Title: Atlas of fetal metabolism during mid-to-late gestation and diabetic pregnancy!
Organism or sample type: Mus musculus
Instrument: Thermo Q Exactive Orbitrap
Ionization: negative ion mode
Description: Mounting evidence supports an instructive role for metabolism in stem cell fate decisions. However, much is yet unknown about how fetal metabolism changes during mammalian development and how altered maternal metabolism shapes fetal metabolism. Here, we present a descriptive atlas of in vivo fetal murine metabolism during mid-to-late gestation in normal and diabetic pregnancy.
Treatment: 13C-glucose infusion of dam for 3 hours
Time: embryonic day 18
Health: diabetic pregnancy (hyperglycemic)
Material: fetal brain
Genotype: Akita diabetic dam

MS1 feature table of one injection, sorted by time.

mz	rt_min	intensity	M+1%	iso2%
328.8873	20.75	1.9e4	-	-
394.8590	20.75	1.5e4	-	-
166.0300	20.75	1.1e4	-	-
252.9432	20.81	3.1e4	-	-
315.8847	20.81	1.8e4	-	-
178.9745	20.92	2.9e4	-	-
255.9181	20.92	1.7e4	-	-
168.9600	21.04	5.7e4	-	-
262.9071	21.04	2.8e4	-	-
182.9911	21.10	7.7e4	-	-
154.9710	21.10	4.7e4	-	-
184.9870	21.10	2.7e4	-	-
312.9093	21.10	2.2e4	-	-
173.9690	21.10	1.6e4	-	-
94.9818	21.10	1.5e4	-	-
232.9365	21.10	1.5e4	-	-
410.8349	21.16	1.2e4	-	-
133.9838	21.16	1.1e4	-	-
251.9467	21.27	3.6e4	-	-
212.9495	21.27	3.3e4	-	-
292.9159	21.27	2.3e4	-	-
234.9320	21.27	2.2e4	-	-
182.9871	21.33	4.2e4	-	-
348.8606	21.33	1.7e4	-	-
182.9303	21.39	2.9e4	-	-
182.9553	21.45	5.3e4	-	-
95.0037	21.45	1.7e4	-	-
288.0699	21.45	1.5e4	-	-
370.8920	21.45	1.5e4	-	-
83.9928	21.45	1.2e4	-	-
232.9489	21.50	2.6e4	-	-
372.8758	21.50	2.5e4	27	-
272.9162	21.50	2.4e4	-	-
276.9256	21.56	2.0e4	-	-
184.9514	21.56	1.6e4	-	-
272.9292	21.56	1.2e4	-	-
240.0218	21.73	1.3e4	-	-
182.8964	21.79	6.7e4	-	-
123.9452	21.79	3.2e4	-	-
152.9700	21.79	1.4e4	-	-
350.8939	21.85	1.5e4	-	-
182.9304	21.91	3.4e4	-	-
316.8815	21.91	1.3e4	-	-
94.9815	21.91	1.2e4	-	-
182.9878	22.02	6.5e4	-	-
245.9770	22.02	1.2e4	-	-
214.9329	22.08	2.9e4	-	-
75.9932	22.08	1.4e4	-	-
120.9710	22.14	1.8e5	-	-
192.9749	22.14	2.5e4	-	-
168.9476	22.14	1.3e4	-	-
182.9356	22.20	8.2e4	-	-
123.9451	22.20	3.4e4	-	-
105.9346	22.20	2.4e4	-	-
154.9585	22.25	6.6e4	-	-
228.9269	22.25	1.9e4	-	-
174.9401	22.25	1.8e4	-	-
152.9823	22.31	4.0e4	-	-
208.9529	22.31	1.1e4	-	-
166.0761	22.31	1.1e4	-	-
182.9912	22.37	7.5e4	-	-
184.9512	22.37	1.6e4	-	-
182.9461	22.37	1.5e4	-	-
258.9475	22.37	1.2e4	-	-
134.9598	22.43	7.1e4	-	-
112.9346	22.43	1.9e4	-	-
133.0170	22.43	1.8e4	-	-
76.9900	22.43	1.8e4	-	-
243.9800	22.48	3.4e4	-	-
290.9272	22.48	1.3e4	-	-
148.9606	22.54	5.6e4	15	-
114.9503	22.54	5.1e4	-	-
176.9348	22.54	3.0e4	-	-
74.9924	22.60	9.9e4	-	-
182.8985	22.60	7.7e4	-	-
158.9748	22.60	3.2e4	-	-
256.8903	22.60	3.2e4	-	-
172.9756	22.60	2.6e4	-	-
284.0482	22.60	1.3e4	-	-
164.9383	22.60	1.1e4	-	-
140.9643	22.66	1.7e5	13	14
180.9571	22.66	1.1e5	-	-
280.9052	22.66	4.2e4	-	-
268.0708	22.66	4.0e4	-	-
132.9830	22.66	3.9e4	-	-
188.9535	22.66	3.3e4	-	-
190.9178	22.66	3.1e4	-	-
238.9480	22.66	2.1e4	-	-
174.9733	22.66	1.3e4	-	-
166.0603	22.66	1.2e4	-	-
322.8615	22.66	1.1e4	-	-
222.9143	22.71	1.2e5	-	-
246.9293	22.71	6.7e4	-	-
106.0397	22.71	4.4e4	-	-
109.0394	22.71	4.0e4	-	-
136.0503	22.71	2.3e4	-	-
83.0237	22.71	2.3e4	-	-
125.0343	22.71	2.3e4	-	-
305.9939	22.71	1.8e4	-	-
346.8760	22.71	1.5e4	-	-
288.8864	22.71	1.5e4	-	-
132.0554	22.71	1.2e4	-	-
97.0394	22.71	1.2e4	-	-
344.8521	22.71	1.1e4	-	-
371.9649	22.71	1.1e4	-	-
266.0376	22.71	1.1e4	-	-
162.9592	22.77	2.7e4	-	-
294.9030	22.77	2.7e4	-	-
292.1915	22.82	6.1e4	20	-
339.1990	22.82	4.4e4	22	-
312.0106	22.82	3.8e4	-	-
291.1997	22.82	1.6e4	-	-
377.9822	22.82	1.5e4	-	-
316.0442	22.82	1.4e4	-	-
325.1836	22.88	2.0e5	18	-
314.8855	22.88	9.9e4	-	-
354.8780	22.88	5.5e4	-	-
332.8957	22.88	4.6e4	17	-
221.1538	22.88	3.4e4	-	-
276.1963	22.88	2.9e4	-	-
354.9035	22.88	1.3e4	-	-
406.9015	22.94	1.9e5	19	14
235.1207	22.94	1.1e5	14	-
297.1524	22.94	8.7e4	19	-
392.8627	22.94	5.6e4	20	-
134.9718	22.94	4.2e4	-	-
265.1475	22.94	4.2e4	-	-
414.8445	22.94	4.0e4	23	-
195.9049	22.94	3.6e4	-	-
272.8828	22.94	3.4e4	-	-
194.9391	22.94	3.2e4	-	-
272.0183	22.94	2.9e4	-	-
117.9273	22.94	2.6e4	-	-
185.0287	22.94	2.4e4	-	-
207.0111	22.94	2.3e4	-	-
277.1839	22.94	1.8e4	-	-
235.1331	22.94	1.7e4	-	-
436.8260	22.94	1.6e4	-	-
498.8274	22.94	1.5e4	-	-
264.1599	22.94	1.5e4	-	-
156.9538	22.94	1.5e4	-	-
299.2587	22.94	1.4e4	-	-
372.9140	22.94	1.3e4	-	-
172.9915	22.94	1.2e4	-	-
494.8668	22.94	1.1e4	-	-
232.9240	22.99	1.3e5	-	-
154.9460	22.99	1.3e5	-	-
173.9564	22.99	1.0e5	13	-
174.9536	22.99	6.3e4	-	-
189.1306	22.99	5.0e4	-	-
290.0288	22.99	4.8e4	-	-
490.8730	22.99	3.1e4	-	-
485.1329	22.99	2.6e4	-	-
148.9512	22.99	2.3e4	-	-
492.8712	22.99	2.3e4	-	-
499.1485	22.99	2.2e4	-	-
233.9235	22.99	1.9e4	-	-
253.1440	22.99	1.8e4	-	-
226.1803	22.99	1.8e4	-	-
488.8767	22.99	1.5e4	-	-
155.9457	22.99	1.5e4	-	-
133.0645	22.99	1.4e4	-	-
236.1649	22.99	1.4e4	-	-
361.2594	22.99	1.4e4	-	-
192.9105	22.99	1.2e4	-	-
471.1171	22.99	1.2e4	-	-
525.9722	22.99	1.2e4	-	-
248.1650	22.99	1.2e4	-	-
182.8965	23.05	9.7e4	-	-
235.1808	23.05	9.3e4	15	-
235.9528	23.05	5.9e4	-	-
182.9298	23.05	3.7e4	-	-
310.9017	23.05	3.5e4	-	-
208.9337	23.05	3.5e4	-	-
184.9510	23.05	2.5e4	-	-
182.9802	23.05	2.3e4	-	-
278.1868	23.05	2.2e4	-	-
247.1810	23.05	1.9e4	-	-
160.0754	23.05	1.8e4	-	-
210.9307	23.05	1.5e4	-	-
292.8908	23.05	1.4e4	-	-
313.9304	23.05	1.4e4	-	-
207.1382	23.05	1.3e4	-	-
234.9208	23.05	1.2e4	-	-
388.8911	23.05	1.2e4	-	-
329.2875	23.05	1.1e4	-	-
178.8420	23.05	1.1e4	-	-
182.9910	23.10	1.1e5	-	-
248.9726	23.10	4.6e4	-	-
205.1588	23.10	4.1e4	-	-
184.9885	23.10	3.9e4	-	-
158.9104	23.10	3.0e4	-	-
105.9346	23.10	2.8e4	-	-
484.8785	23.10	2.4e4	35	-
398.8720	23.10	2.1e4	-	-
167.1178	23.10	2.0e4	-	-
176.8423	23.10	1.6e4	-	-
233.1903	23.10	1.3e4	-	-
510.8747	23.10	1.3e4	-	-
167.0812	23.10	1.2e4	-	-
219.2105	23.10	1.2e4	-	-
219.1403	23.10	1.1e4	-	-
123.9007	23.16	3.2e4	-	-
94.9893	23.16	2.9e4	-	-
94.9687	23.16	2.6e4	-	-
160.9103	23.16	2.6e4	-	-
166.0765	23.16	1.9e4	-	-
163.1115	23.16	1.9e4	-	-
192.0218	23.16	1.1e4	-	-
182.9339	23.22	9.5e4	-	-
432.8975	23.22	1.1e4	-	-
126.9036	23.22	1.1e4	-	-
411.0888	23.28	7.5e4	19	-
343.0626	23.28	4.7e4	-	-
120.0441	23.28	3.1e4	-	-
306.0759	23.28	1.7e4	-	-
127.9468	23.28	1.5e4	-	-
209.0293	23.28	1.5e4	-	-
237.1337	23.28	1.1e4	-	-
184.9369	23.40	5.7e4	-	-
186.9324	23.40	2.1e4	-	-
166.0296	23.40	1.7e4	-	-
184.9864	23.46	3.6e4	-	-
414.8747	23.46	1.8e4	-	-
338.8944	23.46	1.4e4	-	-
116.9330	23.51	2.2e4	-	-
436.8566	23.51	1.4e4	-	-
94.9823	23.51	1.3e4	-	-
184.9669	23.58	5.4e4	-	-
79.9556	23.58	1.9e4	-	-
186.5170	23.58	1.2e4	-	-
182.9366	23.64	1.2e5	-	-
96.9760	23.64	8.1e4	-	-
94.9692	23.64	2.8e4	-	-
337.8975	23.64	2.3e4	-	-
166.0304	23.70	2.1e4	-	-
182.8984	23.76	1.0e5	-	-
182.9874	23.76	8.6e4	-	-
184.9369	23.76	5.3e4	-	-
184.9324	23.76	3.7e4	-	-
184.8943	23.76	3.4e4	-	-
167.0525	23.76	1.6e4	-	-
374.0430	23.76	1.2e4	-	-
114.9349	23.82	4.8e4	-	-
166.0603	23.82	1.4e4	-	-
109.0030	23.82	1.2e4	-	-
169.0857	23.82	1.1e4	-	-
336.8978	23.88	8.9e4	-	-
184.9669	23.88	5.4e4	-	-
396.0248	23.88	3.8e4	-	-
124.0060	23.88	2.5e4	-	-
184.9514	23.93	2.5e4	-	-
335.9014	23.93	2.5e4	-	-
166.0458	23.93	1.3e4	-	-
183.0304	24.00	1.2e5	-	-
182.9546	24.00	8.1e4	-	-
139.9368	24.00	3.2e4	-	-
95.0041	24.00	3.0e4	-	-
200.9109	24.00	1.2e4	-	-
182.9798	24.12	2.0e4	-	-
398.0201	24.12	1.5e4	-	-
167.0525	24.12	1.3e4	-	-
396.8642	24.12	1.2e4	-	-
182.8964	24.18	9.9e4	-	-
277.1835	24.18	1.3e4	-	-
518.8482	24.24	1.4e4	-	-
439.8747	24.24	1.3e4	-	-
184.9521	24.30	2.5e4	-	-
166.0455	24.30	1.3e4	-	-
440.8713	24.42	2.6e4	-	-
380.9048	24.48	4.0e4	-	-
182.8966	24.54	1.1e5	-	-
94.9548	24.54	2.3e4	-	-
260.9175	24.54	1.7e4	-	-
167.0525	24.54	1.6e4	-	-
275.9347	24.66	3.7e4	-	-
184.9517	24.66	2.6e4	-	-
379.9081	24.66	2.1e4	-	-
480.8636	24.72	1.2e4	-	-
183.0305	24.78	9.1e4	-	-
182.8996	24.78	8.5e4	-	-
106.0397	24.78	1.9e4	-	-
166.0458	24.78	1.6e4	-	-
182.9915	24.84	9.8e4	-	-
185.0257	24.84	3.8e4	-	-
184.9887	24.84	3.3e4	-	-
166.1109	24.84	2.6e4	-	-
166.0778	24.84	2.1e4	-	-
381.9043	24.90	1.2e4	-	-
182.9880	24.96	9.8e4	-	-
184.9322	25.08	4.0e4	-	-
94.9689	25.14	2.4e4	-	-
79.9556	25.20	2.6e4	-	-
109.0029	25.20	1.5e4	-	-
183.0303	25.32	9.8e4	-	-
302.9274	25.38	3.0e4	-	-
182.9817	25.38	2.7e4	-	-
182.8959	25.50	8.2e4	-	-
169.0859	25.50	1.1e4	-	-
94.9916	25.56	3.4e4	-	-
184.9519	25.56	2.6e4	-	-
167.0526	25.62	1.9e4	-	-
183.0277	25.68	1.2e5	-	-
185.0259	25.68	4.0e4	-	-
94.9692	25.80	1.8e4	-	-
182.9367	25.86	1.0e5	-	-
165.9957	25.86	2.7e4	-	-
182.8979	25.92	1.2e5	-	-
166.0457	25.99	1.7e4	-	-
94.9914	26.04	2.9e4	-	-
79.9556	26.04	2.0e4	-	-
184.9869	26.10	3.7e4	-	-
166.0758	26.10	2.7e4	-	-
166.1116	26.17	1.9e4	-	-
184.9669	26.29	6.5e4	-	-
166.0292	26.29	2.7e4	-	-
194.9050	26.34	1.2e4	-	-
167.0525	26.40	1.8e4	-	-
182.9348	26.46	1.1e5	-	-
182.9966	26.46	3.5e4	-	-
94.9916	26.46	2.8e4	-	-
184.8950	26.52	3.5e4	-	-
184.9515	26.52	2.6e4	-	-
182.9264	26.52	1.8e4	-	-
182.8958	26.64	9.7e4	-	-
183.0268	26.64	8.4e4	-	-
184.9890	26.70	3.7e4	-	-
79.9556	26.70	2.5e4	-	-
169.0857	26.70	1.5e4	-	-
182.9375	26.76	1.1e5	-	-
184.9362	26.76	2.9e4	-	-
166.0313	26.76	2.5e4	-	-
94.9696	26.76	1.4e4	-	-
182.9907	26.88	1.1e5	-	-
182.9344	26.88	6.3e4	-	-
166.0770	26.88	2.9e4	-	-
167.0525	26.88	1.8e4	-	-
182.9797	27.06	2.0e4	-	-
183.0293	27.17	1.2e5	-	-
185.0287	27.17	3.0e4	-	-
166.1114	27.17	2.3e4	-	-
166.0459	27.17	2.0e4	-	-
94.9553	27.17	1.1e4	-	-
167.0525	27.23	1.8e4	-	-
182.9298	27.35	4.4e4	-	-
79.9555	27.35	2.6e4	-	-
182.9872	27.52	8.5e4	-	-
182.9924	27.52	3.7e4	-	-
183.0304	27.75	8.8e4	-	-
